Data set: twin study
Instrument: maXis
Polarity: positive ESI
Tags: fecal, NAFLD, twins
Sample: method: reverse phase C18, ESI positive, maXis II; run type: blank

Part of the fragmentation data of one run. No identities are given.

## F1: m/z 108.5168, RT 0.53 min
97.009 999
98.007 477
88.003 342
87.002 275
107.011 270
106.015 230
96.009 113
90.999 106
89.004 100
86.006 89
100.010 76
97.044 74
104.021 57

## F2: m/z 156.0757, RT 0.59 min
156.075 999
150.973 133
142.982 77
125.009 64
141.055 57
136.012 55
100.059 53
129.108 51
134.989 46
138.955 38
111.983 35
124.046 29
131.970 27

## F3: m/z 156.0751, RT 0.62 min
156.076 999
131.973 215
141.052 205
113.958 140
84.962 114
144.037 94
129.990 85
99.057 81
117.954 81
125.000 81
124.055 78
115.072 75
151.988 68
143.009 42

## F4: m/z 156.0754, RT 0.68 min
156.074 999
113.967 140
134.995 117
134.942 77
125.006 68
113.052 65
139.978 61
112.992 59
99.046 56
109.100 56
115.041 52
97.992 50
149.977 50
124.975 32

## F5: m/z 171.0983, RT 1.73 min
171.097 999
152.003 100
161.026 85
88.954 75
149.984 75
161.099 70
152.959 68
131.025 65
122.103 55
116.999 43

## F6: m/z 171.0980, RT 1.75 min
171.097 999
93.062 104
128.985 101
155.069 75
97.989 51
130.007 51
126.059 45
148.017 40
150.010 40
115.006 32

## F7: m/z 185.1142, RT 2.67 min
185.113 999
163.969 129
144.987 120
169.103 107
134.996 90
181.127 90
159.011 86
183.102 77
97.990 60

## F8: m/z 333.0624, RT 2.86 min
333.063 999
149.060 140
329.702 57
155.035 51
225.215 51
256.953 38

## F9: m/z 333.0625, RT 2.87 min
333.065 999
169.075 137
311.082 129
108.055 114
154.059 106
99.052 95
157.078 87
247.091 80
311.889 76
240.009 72
156.076 46

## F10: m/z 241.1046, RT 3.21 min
241.107 999
103.052 109
213.059 96
133.967 92
223.025 86
223.167 86
173.981 82
79.050 76
197.009 69
124.076 56

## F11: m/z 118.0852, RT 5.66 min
118.083 999
94.941 104
76.938 87

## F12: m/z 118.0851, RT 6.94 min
118.087 999
94.944 166
